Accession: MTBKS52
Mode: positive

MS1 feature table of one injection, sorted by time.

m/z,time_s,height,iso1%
128.034,793,4.1e0,-
115.968,794,2.8e1,-
394.374,794,2.0e0,-
337.278,795,1.7e1,-
195.993,795,6.1e0,-
176.977,795,3.0e0,-
378.305,795,2.0e0,-
140.998,795,2.9e1,-
483.264,795,1.0e1,-
491.275,795,9.1e0,-
252.854,795,3.0e0,-
101.508,796,9.3e0,-
130.979,796,4.1e0,-
165.985,797,1.2e1,-
183.971,797,6.1e0,-
139.473,797,2.0e0,-
338.285,797,7.2e0,-
506.271,797,7.1e0,-
288.897,797,4.1e0,-
293.901,797,2.0e0,-
424.375,798,4.1e0,-
241.886,798,3.1e1,-
100.014,798,1.9e1,-
179.996,799,4.1e0,-
464.873,799,2.0e0,-
153.959,799,7.1e0,-
102.091,799,6.1e0,-
112.372,799,2.0e0,-
156.999,800,8.2e0,-
100.958,800,7.1e0,-
125.966,800,6.8e0,-
109.977,800,5.5e0,-
306.900,800,4.1e0,-
302.979,800,1.4e1,-
182.190,800,9.1e0,-
102.130,800,8.5e0,-
114.081,800,2.0e0,-
112.521,801,2.3e1,-
417.240,801,1.0e1,-
519.475,801,2.0e0,-
165.987,801,2.2e1,-
128.954,801,1.5e1,-
149.026,801,8.1e0,-
126.971,802,8.1e0,-
101.009,802,8.0e0,-
178.988,802,7.1e0,-
448.240,802,9.1e0,-
339.272,802,2.0e0,-
522.538,802,2.0e0,-
154.979,803,2.4e1,-
156.990,803,1.6e1,-
117.964,803,9.1e0,-
465.262,804,3.0e1,-
256.915,804,1.3e1,-
105.954,804,4.1e0,-
496.455,804,3.2e0,-
493.158,804,3.0e0,-
245.888,804,1.7e1,-
140.956,804,1.0e1,-
108.022,804,3.8e0,-
515.198,804,2.0e0,-
118.961,804,2.0e0,-
186.981,805,3.5e1,-
112.518,805,2.8e1,-
538.204,805,4.8e0,-
243.888,805,3.4e1,-
223.985,805,2.4e1,-
791.595,805,3.0e0,-
167.987,806,7.6e0,-
102.095,806,4.1e0,-
391.304,806,3.9e0,-
124.967,807,5.3e0,-
101.963,807,5.1e0,-
100.013,807,1.6e1,-
101.069,807,1.5e1,-
244.890,807,1.1e1,-
138.964,807,9.7e0,-
302.990,808,9.1e0,-
110.517,808,5.1e0,-
110.885,808,2.0e0,-
113.966,808,3.1e1,-
165.990,808,2.0e1,-
337.270,808,1.4e1,-
112.623,809,3.0e0,-
112.082,809,6.1e0,-
578.221,809,3.1e0,-
158.963,810,3.1e1,-
140.996,810,3.3e1,-
101.073,810,1.5e1,-
161.974,810,5.1e0,-
579.570,810,3.0e0,-
110.019,811,2.9e1,-
313.909,811,9.1e0,-
117.960,811,9.1e0,-
149.984,811,6.1e0,-
247.881,812,8.1e0,-
100.962,812,6.1e0,-
167.993,812,6.1e0,-
109.525,812,4.1e0,-
183.966,812,9.1e0,-
101.509,813,1.2e1,-
102.129,813,1.0e1,-
279.175,813,4.1e0,-
151.962,813,2.0e0,-
100.011,813,1.4e1,-
256.917,813,1.1e1,-
114.015,813,8.1e0,-
110.972,813,5.1e0,-
147.956,813,4.1e0,-
112.712,813,3.0e0,-
505.253,814,1.0e1,-
642.516,814,2.0e0,-
254.866,814,4.1e0,-
299.905,814,4.1e0,-
284.917,815,3.0e1,-
101.012,815,8.1e0,-
149.033,815,6.3e0,-
112.111,815,4.4e0,-
111.786,815,4.1e0,-
619.453,815,2.0e0,-
110.517,816,4.1e0,-
122.963,816,3.0e0,-
650.654,816,3.0e0,-
114.521,816,2.0e0,-
158.963,816,3.0e1,-
142.990,816,1.8e1,-
102.131,816,1.0e1,-
408.377,816,4.1e0,-
165.986,817,2.1e1,-
540.175,817,5.1e0,-
249.904,817,5.1e0,-
110.019,818,3.0e1,-
100.014,818,1.9e1,-
312.269,818,1.2e1,-
101.075,818,1.2e1,-
140.956,818,1.0e1,-
509.431,818,2.0e0,-
144.987,818,1.1e1,-
425.216,819,3.0e0,-
215.906,819,3.0e0,-
153.011,819,2.0e0,-
313.917,819,1.1e1,-
505.239,819,8.1e0,-
114.018,820,9.1e0,-
100.967,820,6.1e0,-
102.122,820,6.1e0,-
112.351,820,3.0e0,-
241.887,821,2.8e1,-
137.969,821,1.6e1,-
130.971,821,8.1e0,-
109.514,821,4.1e0,-
113.017,821,3.0e1,-
101.965,821,5.1e0,-
127.963,821,3.0e0,-
115.968,822,2.6e1,-
834.623,822,7.1e0,-
100.012,822,1.9e1,-
539.197,822,1.5e1,-
101.011,822,1.1e1,-
128.949,822,1.0e1,-
101.506,822,1.0e1,-
195.995,822,8.1e0,-
154.967,823,2.4e1,-
138.971,823,8.5e0,-
113.517,823,7.0e0,-
102.514,823,5.1e0,-
113.968,823,2.2e1,-
465.265,823,1.9e1,-
178.993,823,7.1e0,-
156.984,824,8.9e0,-
100.957,824,8.1e0,-
452.393,824,5.1e0,-
223.989,824,2.9e1,-
110.019,824,2.4e1,-
447.256,824,1.8e1,-
145.959,825,2.0e1,-
286.914,825,1.1e1,-
215.897,825,5.1e0,-
109.971,825,3.0e0,-
505.248,825,1.3e1,-
391.813,825,6.1e0,-
153.957,826,9.1e0,-
167.992,826,6.1e0,-
300.967,826,4.1e0,-
790.589,827,1.1e1,-
112.968,827,9.1e0,-
417.246,827,6.5e0,-
102.088,827,4.8e0,-
149.988,827,4.1e0,-
178.989,828,1.2e1,-
526.420,829,8.7e0,-
141.960,829,2.9e1,-
245.882,829,2.6e1,-
795.523,829,8.7e0,-
100.955,829,7.4e0,-
188.981,829,7.1e0,-
751.514,830,1.0e1,-
231.944,830,4.6e0,-
110.022,830,2.1e1,-
215.889,830,9.1e0,-
138.981,830,8.3e0,-
213.880,830,4.1e0,-
100.081,830,3.0e0,-
101.070,831,1.8e1,-
114.014,831,6.1e0,-
110.524,831,5.4e0,-
545.432,831,5.1e0,-
290.609,831,4.1e0,-
286.910,831,1.1e1,-
452.405,831,9.6e0,-
113.965,832,2.0e1,-
443.351,832,8.1e0,-
619.447,832,7.1e0,-
377.329,832,4.1e0,-
114.019,832,9.1e0,-
124.964,832,6.1e0,-
113.515,832,4.1e0,-
466.423,832,4.1e0,-
284.916,833,2.8e1,-
313.908,833,1.0e1,-
149.020,833,5.1e0,-
183.966,834,1.2e1,-
648.627,834,6.1e0,-
245.877,834,2.5e1,-
464.461,834,4.1e0,-
453.784,834,4.1e0,-
102.130,835,8.1e0,-
160.980,835,6.1e0,-
314.907,835,6.1e0,-
108.959,835,4.1e0,-
632.651,835,4.1e0,-
313.917,836,9.1e0,-
130.969,836,6.1e0,-
394.339,836,5.1e0,-
158.008,836,5.1e0,-
178.993,836,1.1e1,-
707.531,836,1.1e1,-
100.961,836,7.1e0,-
145.957,837,3.0e1,-
115.969,838,2.5e1,-
282.917,838,1.1e1,-
101.509,838,1.2e1,-
117.960,839,1.3e1,-
182.965,839,3.6e1,-
137.964,839,1.4e1,-
167.999,839,4.6e0,-
113.016,840,3.0e1,-
114.019,841,1.0e1,-
445.115,841,9.3e0,-
130.963,841,6.1e0,-
145.961,842,2.4e1,-
258.911,842,7.1e0,-
125.965,842,6.9e0,-
241.884,843,2.8e1,-
137.967,843,8.1e0,-
101.506,843,1.7e1,-
286.904,843,1.3e1,-
564.573,843,4.1e0,-
110.518,844,3.0e0,-
115.965,844,2.7e1,-
284.912,844,2.6e1,-
165.990,845,2.0e1,-
795.539,845,9.1e0,-
553.431,845,6.4e0,-
572.524,845,3.1e0,-
505.247,845,1.8e1,-
746.544,845,1.1e1,-
453.782,845,5.1e0,-
101.009,846,1.0e1,-
282.918,846,9.1e0,-
466.266,846,1.4e1,-
575.406,846,1.0e1,-
163.991,847,5.1e0,-
335.154,847,7.1e0,-
145.955,848,2.6e1,-
223.991,848,2.5e1,20
541.189,848,1.3e1,-
536.193,848,5.1e0,-
256.918,848,1.2e1,-
101.014,848,1.2e1,-
109.519,849,5.4e0,-
144.983,850,1.5e1,-
110.019,850,2.6e1,-
408.379,850,9.2e0,-
101.073,851,2.1e1,-
117.961,851,1.2e1,-
186.978,851,3.6e1,-
113.966,851,2.7e1,-
487.361,851,1.1e1,-
242.893,851,6.1e0,-
100.959,851,6.1e0,-
165.996,852,1.6e1,-
101.962,852,5.1e0,-
505.249,852,2.1e1,-
101.507,852,9.7e0,-
147.944,853,4.1e0,-
128.949,853,9.1e0,-
522.487,853,5.1e0,-
223.989,854,2.6e1,-
524.532,854,3.2e0,-
466.264,855,2.7e1,-
256.917,855,1.9e1,-
290.606,855,1.3e1,-
149.029,855,8.1e0,-
112.628,855,4.1e0,-
448.260,856,2.5e1,-
101.009,856,1.0e1,-
101.505,856,9.6e0,-
597.436,856,5.1e0,-
650.643,856,4.1e0,-
284.912,857,2.8e1,-
526.445,857,1.6e1,-
165.990,857,1.3e1,-
270.606,857,8.1e0,-
186.984,857,3.0e1,-
487.368,857,1.7e1,-
154.969,858,1.4e1,-
144.989,858,1.3e1,-
288.889,858,4.1e0,-
311.258,858,3.2e1,-
244.899,858,1.4e1,-
290.613,858,8.2e0,-
101.970,858,8.1e0,-
223.992,859,3.2e1,-
145.958,859,2.6e1,-
102.125,859,9.1e0,-
114.014,859,1.2e1,-
311.265,860,2.2e1,-
128.954,860,1.0e1,-
110.967,860,5.1e0,-
110.524,860,4.1e0,-
495.473,860,4.1e0,-
448.256,861,2.4e1,-
286.904,861,1.7e1,-
452.400,861,1.1e1,-
161.971,861,5.7e0,-
131.533,861,4.1e0,-
270.099,861,2.5e1,-
101.508,861,1.5e1,-
258.889,861,5.3e0,-
313.903,862,1.0e1,-
113.016,863,3.6e1,-
285.915,863,9.1e0,-
125.969,863,8.7e0,-
138.976,863,1.5e1,-
115.966,864,2.0e1,-
592.572,864,8.1e0,-
101.957,864,5.1e0,-
444.345,864,5.1e0,-
568.577,864,4.1e0,-
616.593,864,4.1e0,-
142.993,864,2.5e1,-
355.065,864,7.1e0,-
102.130,864,7.1e0,-
244.883,865,1.7e1,-
576.536,865,7.1e0,-
128.953,865,6.1e0,-
103.955,865,8.1e0,-
485.300,865,7.1e0,-
539.195,866,2.0e1,-
443.337,866,1.4e1,-
614.511,866,1.1e1,-
117.963,866,1.2e1,-
111.981,866,1.2e1,-
510.493,866,1.1e1,-
648.601,866,4.1e0,-
186.985,867,3.3e1,-
138.982,867,1.3e1,-
512.511,867,1.0e1,-
480.454,868,6.1e0,-
115.965,868,2.5e1,-
109.519,868,6.1e0,-
483.270,868,6.1e0,-
215.888,868,6.1e0,-
167.990,869,9.1e0,-
658.522,869,9.1e0,-
160.981,869,7.1e0,-
124.961,869,5.4e0,-
685.117,869,4.1e0,-
114.013,869,1.3e1,-
109.023,869,4.1e0,-
241.891,870,2.2e1,-
293.884,870,8.2e0,-
518.459,870,6.1e0,-
147.950,870,3.0e0,-
145.958,870,3.0e1,-
100.013,870,2.5e1,-
715.199,871,7.1e0,-
716.215,871,6.1e0,-
101.072,871,2.3e1,-
452.406,871,1.0e1,-
536.525,871,6.9e0,-
158.966,872,2.1e1,-
156.994,872,1.3e1,-
594.588,872,7.1e0,-
606.611,872,6.1e0,-
223.994,872,2.9e1,-
467.270,872,9.1e0,-
576.566,872,6.1e0,-
433.211,872,4.4e0,-
